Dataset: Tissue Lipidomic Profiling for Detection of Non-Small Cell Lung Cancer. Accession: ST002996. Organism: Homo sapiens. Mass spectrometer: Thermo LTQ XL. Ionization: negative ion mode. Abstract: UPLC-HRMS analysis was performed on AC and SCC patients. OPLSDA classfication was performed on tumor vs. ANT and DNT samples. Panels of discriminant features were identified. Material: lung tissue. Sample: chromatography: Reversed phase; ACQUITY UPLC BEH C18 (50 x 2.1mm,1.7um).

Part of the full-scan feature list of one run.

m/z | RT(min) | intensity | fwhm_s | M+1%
250.8464 | 15.94 | 5.5e4 | 31 | -
114.9882 | 15.94 | 3.9e4 | 15 | -
402.0647 | 15.94 | 3.6e4 | 34 | -
221.8415 | 15.94 | 3.4e4 | 20 | -
146.8970 | 15.94 | 3.3e4 | 12 | -
144.0263 | 15.96 | 4.5e5 | 13 | -
455.1010 | 15.96 | 4.1e5 | 11 | 21
226.9775 | 15.96 | 3.8e5 | 55 | 5
170.9429 | 15.96 | 2.9e5 | 11 | -
135.0297 | 15.96 | 2.2e5 | 11 | -
316.9472 | 15.96 | 2.2e5 | 13 | -
103.9749 | 15.96 | 2.0e5 | 11 | -
286.0261 | 15.96 | 1.8e5 | 29 | -
376.0853 | 15.96 | 1.6e5 | 50 | -
127.0361 | 15.96 | 1.2e5 | 9 | -
238.9307 | 15.96 | 1.0e5 | 13 | -
116.9193 | 15.96 | 9.8e4 | 9 | -
248.8486 | 15.96 | 9.8e4 | 28 | -
157.0104 | 15.96 | 9.7e4 | 12 | -
138.0181 | 15.96 | 9.6e4 | 157 | -
129.9742 | 15.96 | 8.5e4 | 11 | -
367.9057 | 15.96 | 8.4e4 | 11 | -
242.9426 | 15.96 | 8.1e4 | 11 | -
306.9369 | 15.96 | 7.9e4 | 18 | -
361.1625 | 15.96 | 7.5e4 | 9 | -
187.8876 | 15.96 | 7.3e4 | 9 | -
334.0749 | 15.96 | 7.0e4 | 11 | -
102.9552 | 15.96 | 6.6e4 | 9 | -
185.0055 | 15.96 | 6.2e4 | 8 | -
310.9306 | 15.96 | 5.6e4 | 7 | -
378.9176 | 15.96 | 5.3e4 | 12 | -
174.0006 | 15.96 | 5.0e4 | 14 | -
117.0073 | 15.96 | 4.9e4 | 11 | -
216.8785 | 15.96 | 4.4e4 | 11 | -
378.1528 | 15.96 | 4.1e4 | 11 | -
930.8477 | 15.96 | 3.9e4 | 9 | -
308.9155 | 15.96 | 3.9e4 | 18 | -
435.8932 | 15.96 | 3.8e4 | 9 | -
525.2306 | 15.96 | 3.7e4 | 21 | -
175.0248 | 15.96 | 3.7e4 | 81 | -
222.9824 | 15.96 | 3.5e4 | 15 | -
101.0367 | 15.96 | 3.4e4 | 36 | -
189.8878 | 15.96 | 3.3e4 | 9 | -
280.9376 | 15.96 | 3.3e4 | 8 | -
213.9098 | 15.96 | 3.3e4 | 38 | -
184.0251 | 15.96 | 3.1e4 | 104 | -
725.4908 | 15.96 | 3.0e4 | 5 | -
109.9980 | 15.96 | 3.0e4 | 17 | -
201.9957 | 15.96 | 2.7e4 | 11 | -
378.0888 | 15.96 | 2.7e4 | 13 | -
541.2255 | 15.96 | 2.7e4 | 7 | -
264.9337 | 15.98 | 1.1e5 | 17 | -
172.9399 | 15.98 | 8.1e4 | 9 | -
117.9271 | 15.98 | 4.2e4 | 13 | -
136.8707 | 15.98 | 4.2e4 | 9 | -
567.0805 | 15.98 | 3.8e4 | 34 | -
500.7833 | 15.98 | 3.5e4 | 17 | -
208.9668 | 15.98 | 3.4e4 | 13 | -
254.9257 | 15.98 | 3.4e4 | 8 | -
220.1458 | 15.98 | 3.3e4 | 38 | -
239.9485 | 15.98 | 3.3e4 | 24 | -
1123.9355 | 15.98 | 3.1e4 | 13 | 57
494.1116 | 15.98 | 2.9e4 | 14 | -
207.8356 | 15.98 | 2.7e4 | 27 | -
429.1497 | 16.00 | 1.7e5 | 11 | 24
252.9934 | 16.00 | 7.9e4 | 17 | -
956.8638 | 16.00 | 5.2e4 | 9 | 59
121.9425 | 16.00 | 4.4e4 | 8 | -
141.0882 | 16.00 | 4.3e4 | 32 | -
240.9279 | 16.00 | 3.5e4 | 13 | -
946.8364 | 16.00 | 3.3e4 | 7 | -
202.9384 | 16.00 | 3.2e4 | 12 | -
219.9829 | 16.00 | 3.1e4 | 15 | -
332.0593 | 16.00 | 2.9e4 | 50 | -
262.8791 | 16.02 | 1.8e5 | 40 | -
306.9185 | 16.02 | 1.0e5 | 14 | -
148.0138 | 16.02 | 5.8e4 | 165 | -
243.9522 | 16.02 | 4.1e4 | 17 | -
204.9693 | 16.02 | 3.9e4 | 32 | -
247.0353 | 16.02 | 3.7e4 | 79 | -
193.9493 | 16.02 | 2.7e4 | 12 | -
294.9495 | 16.04 | 4.2e5 | 38 | 13
260.9733 | 16.04 | 4.2e5 | 41 | -
280.9659 | 16.05 | 6.3e4 | 27 | -
241.0140 | 16.05 | 3.1e4 | 20 | -
356.9193 | 16.05 | 2.9e4 | 40 | -
280.8975 | 16.07 | 2.9e4 | 33 | -
261.9767 | 16.09 | 3.5e4 | 32 | -
200.9625 | 16.09 | 2.9e4 | 28 | -
298.9565 | 16.11 | 7.7e4 | 81 | -
342.0523 | 16.11 | 6.0e4 | 69 | -
220.9644 | 16.11 | 3.3e4 | 55 | -
231.9830 | 16.11 | 3.2e4 | 31 | -
166.9861 | 16.11 | 3.2e4 | 34 | -
155.9757 | 16.13 | 2.9e4 | 53 | -
112.9800 | 16.19 | 3.5e4 | 25 | -
250.9638 | 16.21 | 9.1e4 | 46 | -
248.9462 | 16.23 | 6.5e4 | 49 | -
248.9490 | 16.23 | 6.0e4 | 31 | -
932.8633 | 16.25 | 3.3e4 | 6 | -
958.8791 | 16.25 | 3.1e4 | 14 | 73
174.8277 | 16.27 | 3.9e4 | 23 | -
119.0064 | 16.27 | 3.7e4 | 76 | -
271.9894 | 16.29 | 3.4e4 | 58 | -
460.3295 | 16.29 | 2.7e4 | 83 | -
115.9191 | 16.47 | 2.7e5 | 12 | -
197.8067 | 16.47 | 1.0e5 | 5 | -
195.8096 | 16.47 | 7.3e4 | 6 | -
314.9516 | 16.47 | 6.0e4 | 78 | -
207.8356 | 16.47 | 3.4e4 | 15 | -
205.8386 | 16.47 | 3.3e4 | 8 | -
126.9689 | 16.49 | 3.1e5 | 13 | -
121.0027 | 16.51 | 2.2e5 | 26 | -
115.9191 | 16.53 | 2.6e5 | 17 | -
500.7836 | 16.55 | 2.9e4 | 25 | -
126.9689 | 16.83 | 3.2e5 | 15 | -
121.0027 | 16.83 | 2.0e5 | 5 | -
135.0297 | 16.83 | 1.5e5 | 32 | -
115.9191 | 16.93 | 3.0e5 | 11 | -
126.9689 | 16.93 | 3.0e5 | 53 | -
121.0028 | 16.95 | 2.0e5 | 6 | -
115.9191 | 17.17 | 2.9e5 | 13 | -
137.0229 | 17.19 | 9.5e4 | 30 | -
135.0297 | 17.34 | 1.4e5 | 25 | 8
135.0297 | 17.48 | 1.3e5 | 6 | -
112.9808 | 17.50 | 2.8e4 | 14 | -
135.0297 | 17.56 | 1.3e5 | 10 | -
112.9799 | 17.56 | 2.9e4 | 49 | -
115.9191 | 17.64 | 3.1e5 | 25 | -
215.0196 | 17.64 | 2.9e4 | 14 | -
137.0229 | 17.72 | 9.6e4 | 14 | -
115.9191 | 17.92 | 3.0e5 | 12 | -
135.0297 | 17.92 | 1.2e5 | 10 | -
